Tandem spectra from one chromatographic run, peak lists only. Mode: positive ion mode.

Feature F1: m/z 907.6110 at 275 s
mz[337.2531]=5;
mz[339.2642]=5;
mz[354.2780]=29;
mz[355.2754]=8;
mz[372.2889]=16;
mz[373.2907]=4;
mz[390.3015]=4;
mz[408.3080]=8;
mz[464.2819]=100;
mz[465.2849]=31;
mz[466.2824]=9;
mz[482.2899]=9

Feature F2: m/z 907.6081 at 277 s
mz[337.2526]=4;
mz[339.2675]=3;
mz[354.2784]=24;
mz[355.2805]=7;
mz[372.2880]=22;
mz[373.2915]=6;
mz[390.2986]=6;
mz[464.2813]=100;
mz[465.2846]=29;
mz[466.2828]=8;
mz[482.2915]=12;
mz[483.2969]=3;
mz[500.3015]=3

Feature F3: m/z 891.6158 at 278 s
mz[339.2686]=5;
mz[354.2786]=5;
mz[372.2885]=5;
mz[464.2825]=100;
mz[465.2845]=26;
mz[466.2819]=6;
mz[482.2946]=10

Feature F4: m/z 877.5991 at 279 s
mz[339.2669]=4;
mz[464.2813]=100;
mz[465.2850]=28;
mz[466.2824]=8;
mz[482.2921]=11;
mz[483.2959]=3;
mz[500.3019]=4

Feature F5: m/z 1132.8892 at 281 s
mz[325.2520]=4;
mz[342.2779]=24;
mz[343.2805]=6;
mz[360.2886]=36;
mz[361.2909]=9;
mz[378.2982]=100;
mz[379.3014]=26;
mz[380.3036]=3;
mz[464.2825]=8;
mz[737.5839]=10;
mz[738.5864]=5;
mz[755.5911]=21;
mz[756.5975]=11

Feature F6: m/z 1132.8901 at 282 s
mz[342.2764]=27;
mz[343.2823]=7;
mz[360.2878]=44;
mz[361.2917]=11;
mz[378.2986]=100;
mz[379.3018]=29;
mz[464.2811]=14;
mz[465.2874]=6;
mz[482.2878]=6;
mz[500.3012]=5;
mz[737.5797]=8;
mz[738.5801]=4;
mz[755.5918]=16;
mz[756.5984]=9

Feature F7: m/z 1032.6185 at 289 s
mz[399.3237]=15;
mz[417.3356]=16;
mz[418.3358]=4;
mz[464.2819]=100;
mz[465.2870]=31;
mz[466.2839]=6;
mz[475.3358]=8;
mz[479.2733]=5;
mz[480.2793]=9;
mz[482.2919]=23;
mz[483.2980]=8;
mz[497.2901]=5;
mz[500.2986]=11;
mz[522.2805]=4

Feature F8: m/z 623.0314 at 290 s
mz[289.9426]=8;
mz[331.9560]=12;
mz[351.9550]=8;
mz[353.9560]=6;
mz[393.9695]=20;
mz[413.9758]=15;
mz[415.9709]=12;
mz[455.9887]=19;
mz[475.9952]=22;
mz[477.9909]=37;
mz[540.0062]=99;
mz[541.0107]=13;
mz[558.0173]=34;
mz[623.0324]=100

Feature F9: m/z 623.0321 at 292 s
mz[289.9430]=7;
mz[331.9506]=9;
mz[351.9603]=9;
mz[393.9661]=20;
mz[413.9782]=11;
mz[415.9725]=14;
mz[455.9892]=20;
mz[457.9810]=6;
mz[475.9935]=23;
mz[477.9881]=37;
mz[540.0062]=98;
mz[541.0099]=12;
mz[558.0193]=34;
mz[623.0334]=100

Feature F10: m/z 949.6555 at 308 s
mz[283.2452]=7;
mz[343.2687]=4;
mz[381.3123]=5;
mz[464.2819]=12;
mz[502.2935]=17;
mz[504.3161]=4;
mz[520.3104]=19;
mz[521.3030]=7;
mz[522.2244]=5;
mz[522.3246]=100;
mz[523.3301]=28;
mz[536.3065]=7;
mz[538.3226]=6;
mz[540.3064]=7

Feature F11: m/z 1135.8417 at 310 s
mz[325.2515]=8;
mz[343.2616]=100;
mz[344.2644]=26;
mz[345.2694]=3;
mz[361.2729]=16;
mz[362.2764]=4

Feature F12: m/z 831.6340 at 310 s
mz[271.2057]=5;
mz[343.2627]=7;
mz[363.3010]=8;
mz[381.3134]=100;
mz[382.3162]=31;
mz[383.3188]=6;
mz[399.3238]=41;
mz[400.3282]=12;
mz[417.3368]=16;
mz[418.3333]=4

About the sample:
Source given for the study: animalia
Acquired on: maXis
Preparation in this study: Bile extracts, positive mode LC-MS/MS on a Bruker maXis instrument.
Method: positive mode LC-MS/MS, maXis
Material: bile
Project: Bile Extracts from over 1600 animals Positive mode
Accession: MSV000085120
